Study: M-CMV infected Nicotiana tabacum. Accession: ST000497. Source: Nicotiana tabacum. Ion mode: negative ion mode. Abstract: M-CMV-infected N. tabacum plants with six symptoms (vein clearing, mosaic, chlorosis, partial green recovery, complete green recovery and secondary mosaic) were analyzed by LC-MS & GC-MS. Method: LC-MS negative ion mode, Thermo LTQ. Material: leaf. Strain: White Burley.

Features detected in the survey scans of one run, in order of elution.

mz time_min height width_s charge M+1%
453.3 2.83 2.6e3 2 1 27
425.2 2.83 8.2e2 6 - -
537.0 2.83 7.3e2 5 - -
311.4 2.83 5.5e2 5 - -
401.2 2.84 1.2e3 3 - -
507.3 2.84 8.5e2 3 1 50
389.2 2.85 3.1e3 2 1 26
395.1 2.85 2.5e3 3 - -
248.2 2.85 8.8e2 3 - -
366.4 2.85 6.2e2 4 - -
490.3 2.85 6.1e2 3 - -
263.1 2.86 2.6e3 2 - -
247.1 2.86 2.3e3 2 - -
313.2 2.86 1.1e3 3 - -
479.4 2.86 9.4e2 3 - -
303.3 2.86 9.4e2 3 - -
808.4 2.86 5.8e2 3 1 32
321.0 2.86 5.1e2 8 - -
373.3 2.87 1.8e3 3 - -
314.6 2.87 7.8e2 5 - -
413.5 2.87 7.4e2 3 - -
236.1 2.87 5.4e2 3 - -
458.3 2.87 5.3e2 8 - -
236.6 2.88 1.2e3 3 - -
295.2 2.88 1.1e3 3 - -
468.3 2.88 1.0e3 2 - -
455.3 2.88 9.2e2 3 - -
469.3 2.88 8.5e2 3 - -
499.4 2.88 5.7e2 10 - -
494.4 2.88 6.7e2 4 - -
515.4 2.88 6.3e2 4 - -
431.2 2.89 1.4e3 4 - -
299.2 2.89 1.2e3 5 - -
290.1 2.89 6.4e2 3 - -
392.3 2.89 6.2e2 6 - -
140.1 2.89 5.9e2 15 - -
372.3 2.89 5.2e2 10 - -
132.1 2.90 1.9e3 43 - -
229.0 2.90 1.7e3 7 - -
430.3 2.90 8.1e2 2 - -
205.1 2.91 1.7e3 3 - -
708.3 2.91 6.8e2 3 - -
342.3 2.91 6.4e2 4 - -
379.2 2.92 1.9e3 2 1 33
296.1 2.92 1.4e3 2 - -
329.3 2.92 1.3e3 2 - -
359.3 2.92 1.1e3 4 - -
462.3 2.92 7.3e2 3 - -
500.3 2.92 6.4e2 3 - -
334.2 2.92 5.9e2 2 - -
598.3 2.92 5.4e2 5 - -
442.2 2.92 5.3e2 11 - -
486.3 2.92 5.1e2 3 - -
363.3 2.92 2.9e3 2 - -
415.2 2.92 2.5e3 1 - -
495.2 2.92 2.0e3 2 - -
506.1 2.92 1.7e3 2 1 42
305.3 2.92 1.5e3 2 - -
496.3 2.92 1.3e3 2 1 43
378.2 2.92 1.2e3 3 - -
585.8 2.92 1.1e3 3 1 55
377.2 2.92 1.0e3 2 - -
578.1 2.92 9.8e2 3 - -
625.2 2.92 6.7e2 2 - -
569.2 2.92 5.8e2 3 - -
491.3 2.92 5.2e2 6 - -
634.1 2.93 4.2e3 3 1 28
284.1 2.93 4.1e3 4 - -
437.2 2.93 3.5e3 3 - -
383.4 2.93 2.3e3 3 - -
286.2 2.93 2.3e3 3 - -
438.4 2.93 2.0e3 2 - -
285.1 2.93 1.7e3 4 - -
435.3 2.93 1.5e3 4 - -
349.3 2.93 1.5e3 2 1 30
384.2 2.93 1.5e3 3 - -
440.0 2.93 1.2e3 2 - -
845.2 2.93 1.1e3 2 - -
315.2 2.93 1.0e3 5 - -
289.1 2.93 7.8e2 2 - -
503.9 2.93 7.0e2 2 - -
536.1 2.93 6.9e2 3 - -
234.0 2.94 5.3e3 2 - -
823.1 2.94 4.9e3 2 1 59
216.2 2.94 4.8e3 2 1 16
841.0 2.94 4.7e3 2 1 58
236.0 2.94 4.1e3 2 - -
636.2 2.94 4.1e3 3 1 26
175.2 2.94 3.4e3 3 1 18
839.1 2.94 2.9e3 2 1 50
638.3 2.94 2.9e3 2 1 30
423.2 2.94 2.8e3 2 1 17
261.0 2.94 2.5e3 4 - -
300.2 2.94 2.4e3 3 - -
439.1 2.94 1.9e3 3 - -
453.2 2.94 1.6e3 3 - -
641.9 2.94 1.5e3 2 1 58
451.1 2.94 1.4e3 4 - -
859.4 2.94 1.2e3 3 1 51
485.2 2.94 1.2e3 2 - -
272.1 2.94 1.1e3 5 - -
298.1 2.94 1.0e3 4 - -
545.4 2.94 8.9e2 3 - -
307.2 2.94 8.5e2 3 - -
240.2 2.94 7.8e2 2 - -
407.3 2.94 7.4e2 4 - -
306.2 2.94 7.1e2 3 - -
508.1 2.94 6.1e2 3 - -
344.2 2.94 5.3e2 5 - -
385.2 2.94 2.4e3 3 - -
857.0 2.94 2.2e3 3 - -
640.3 2.94 1.3e3 4 - -
258.2 2.94 1.3e3 2 - -
343.2 2.94 1.2e3 4 - -
386.2 2.94 1.1e3 7 - -
484.4 2.94 1.1e3 3 - -
513.0 2.94 8.1e2 5 - -
455.1 2.94 7.9e2 4 - -
374.3 2.94 7.2e2 7 - -
448.3 2.94 6.2e2 5 - -
531.3 2.94 5.9e2 5 - -
460.4 2.94 5.5e2 4 - -
467.4 2.95 2.7e3 4 - -
332.2 2.95 2.4e3 2 - -
347.2 2.95 1.6e3 3 - -
257.2 2.95 1.2e3 2 - -
709.3 2.95 8.3e2 7 - -
553.4 2.95 6.6e2 3 - -
436.2 2.95 5.8e2 9 - -
597.3 2.95 5.6e2 5 - -
599.3 2.96 7.6e2 2 - -
414.3 2.97 2.7e3 3 1 35
381.3 2.97 1.1e3 4 - -
351.3 2.97 9.1e2 3 - -
316.5 2.97 8.1e2 4 - -
464.3 2.97 7.3e2 5 - -
439.3 2.97 6.1e2 2 - -
593.3 2.98 2.3e3 2 1 51
427.1 2.98 6.9e2 3 - -
855.3 2.99 4.5e3 2 1 43
519.0 2.99 1.0e3 3 1 50
521.1 2.99 5.6e2 6 - -
726.5 2.99 5.4e2 4 - -
481.2 2.99 1.6e3 5 - -
366.3 2.99 1.4e3 4 - -
360.2 3.00 1.2e3 5 - -
309.2 3.00 5.1e2 5 - -
331.2 3.01 3.0e3 3 - -
250.2 3.01 2.6e3 3 - -
449.2 3.01 1.5e3 4 - -
332.2 3.01 1.4e3 3 - -
559.4 3.01 5.6e2 4 - -
330.1 3.02 1.8e3 3 - -
411.2 3.02 9.4e2 5 - -
224.2 3.02 8.3e2 4 - -
369.3 3.02 7.3e2 3 - -
286.4 3.02 5.1e2 6 - -
716.3 3.03 4.1e3 3 1 38
205.1 3.03 1.9e3 4 - -
341.1 3.03 1.5e3 3 - -
441.4 3.03 6.8e2 6 - -
462.1 3.03 5.8e2 2 - -
227.2 3.04 3.7e3 3 - -
357.3 3.04 2.7e3 4 1 24
191.0 3.04 2.6e3 3 - -
177.1 3.04 1.9e3 12 - -
86.3 3.04 1.2e3 10 - -
477.3 3.04 1.1e3 4 - -
192.3 3.04 8.2e2 8 - -
375.1 3.04 7.5e2 3 - -
189.0 3.05 2.5e3 3 - -
188.1 3.05 9.4e2 9 - -
190.2 3.05 8.1e2 25 - -
273.2 3.05 7.0e2 4 - -
492.4 3.05 5.1e2 6 - -
372.3 3.05 7.9e2 11 - -
338.4 3.05 7.1e2 4 - -
822.3 3.05 7.0e2 3 1 43
483.2 3.05 5.9e2 7 - -
482.2 3.06 1.1e3 3 - -
486.5 3.06 1.0e3 3 1 45
466.3 3.06 7.6e2 2 - -
237.0 3.07 5.2e3 2 1 19
485.3 3.07 1.8e3 3 - -
248.2 3.07 7.1e2 5 - -
322.2 3.07 6.2e2 5 - -
368.3 3.07 5.7e2 5 - -
615.3 3.07 5.1e2 9 - -
350.2 3.08 2.1e3 3 - -
315.3 3.08 1.8e3 2 - -
421.3 3.08 7.5e2 3 - -
364.4 3.08 6.3e2 8 - -
507.4 3.08 5.9e2 4 - -
716.4 3.09 4.7e3 2 1 34
365.2 3.09 2.2e3 6 - -
448.3 3.09 1.4e3 2 - -
725.4 3.09 9.0e2 3 - -
362.1 3.09 7.7e2 9 - -
708.4 3.09 7.3e2 2 - -
417.3 3.10 2.8e3 2 - -
